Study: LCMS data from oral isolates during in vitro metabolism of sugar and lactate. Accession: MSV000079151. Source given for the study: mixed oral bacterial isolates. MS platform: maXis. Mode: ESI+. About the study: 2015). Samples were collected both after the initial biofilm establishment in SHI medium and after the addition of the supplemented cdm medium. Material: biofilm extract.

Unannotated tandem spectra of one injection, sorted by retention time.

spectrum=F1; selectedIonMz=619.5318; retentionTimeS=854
m/z (Th)     rel_int
=========================
617.568      100
619.532      75
617.484      50
617.450      45
313.331      42
616.572      42
475.992      40
540.006      35
150.129      33
168.003      24
$$$$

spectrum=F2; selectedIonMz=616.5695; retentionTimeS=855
m/z (Th)     rel_int
=========================
312.325      100
614.496      67
616.568      61
150.128      41
613.447      31
579.446      20
135.005      19
194.134      17
527.557      17
323.209      17
$$$$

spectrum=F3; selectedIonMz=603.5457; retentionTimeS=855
m/z (Th)     rel_int
=========================
603.547      100
601.543      53
150.127      48
601.445      33
600.487      29
601.493      27
243.952      15
248.170      15
586.715      15
297.226      14
$$$$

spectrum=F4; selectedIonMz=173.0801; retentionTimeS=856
m/z (Th)     rel_int
=========================
173.079      100
135.101      4
147.055      4
132.077      2
133.085      2
$$$$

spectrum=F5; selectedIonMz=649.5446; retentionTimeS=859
m/z (Th)     rel_int
=========================
150.128      100
649.535      16
647.610      13
646.508      12
647.513      11
647.456      10
151.128      9
264.263      9
217.101      9
646.582      8
$$$$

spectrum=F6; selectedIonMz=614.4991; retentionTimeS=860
m/z (Th)     rel_int
=========================
312.324      100
614.492      36
311.312      28
150.131      25
611.503      23
612.527      19
136.111      18
612.537      18
313.333      16
173.083      16
$$$$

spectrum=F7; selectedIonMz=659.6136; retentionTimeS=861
m/z (Th)     rel_int
=========================
150.127      100
657.607      71
657.502      69
136.112      68
173.076      51
158.964      33
656.616      33
203.112      29
284.294      29
310.323      28
$$$$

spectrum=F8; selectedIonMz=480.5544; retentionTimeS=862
m/z (Th)     rel_int
=========================
480.550      100
199.181      17
478.442      11
478.242      11
240.239      10
477.415      10
200.953      9
112.048      9
477.476      9
156.137      8
$$$$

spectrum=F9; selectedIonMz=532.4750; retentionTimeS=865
m/z (Th)     rel_int
=========================
532.470      100
135.002      24
362.921      18
284.298      17
190.903      16
529.455      14
167.996      14
465.223      14
158.968      14
530.473      13
$$$$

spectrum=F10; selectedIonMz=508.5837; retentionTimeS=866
m/z (Th)     rel_int
=========================
508.581      100
254.244      16
282.280      12
300.289      10
471.367      10
506.438      9
505.526      8
270.318      7
199.180      5
467.337      5
$$$$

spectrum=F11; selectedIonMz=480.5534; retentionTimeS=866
m/z (Th)     rel_int
=========================
480.550      100
478.360      7
199.101      6
270.326      6
229.199      5
158.961      5
213.148      5
478.395      5
191.173      5
478.438      5
$$$$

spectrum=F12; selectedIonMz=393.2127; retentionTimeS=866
m/z (Th)     rel_int
=========================
393.208      100
391.218      14
158.964      12
173.079      12
159.968      11
284.291      11
323.964      11
226.955      10
177.158      9
391.310      9
$$$$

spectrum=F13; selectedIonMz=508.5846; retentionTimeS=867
m/z (Th)     rel_int
=========================
508.582      100
282.281      16
506.467      12
272.247      10
172.115      9
505.448      7
506.568      7
469.342      6
506.529      6
270.321      6
$$$$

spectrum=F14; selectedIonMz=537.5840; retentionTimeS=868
m/z (Th)     rel_int
=========================
537.580      100
284.293      36
265.964      22
285.293      17
534.460      16
401.938      14
492.543      13
270.315      12
535.968      10
226.960      9
$$$$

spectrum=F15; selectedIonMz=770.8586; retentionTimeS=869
m/z (Th)     rel_int
=========================
150.127      100
768.546      35
158.964      30
498.899      24
226.951      24
634.873      21
430.912      20
151.131      17
185.986      17
136.110      16
$$$$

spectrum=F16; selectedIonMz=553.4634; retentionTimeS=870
m/z (Th)     rel_int
=========================
553.456      100
550.629      78
551.630      71
158.964      15
226.953      15
420.890      12
529.459      11
314.306      10
150.129      10
510.484      10
$$$$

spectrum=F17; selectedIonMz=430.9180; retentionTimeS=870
m/z (Th)     rel_int
=========================
226.952      100
158.965      49
311.293      16
227.955      12
428.293      10
136.114      10
135.108      9
294.935      8
387.983      8
95.089       8
$$$$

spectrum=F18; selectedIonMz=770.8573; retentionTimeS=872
m/z (Th)     rel_int
=========================
226.953      100
150.127      77
702.858      40
635.869      27
265.961      27
362.927      25
768.549      25
566.887      21
430.921      20
174.960      19
$$$$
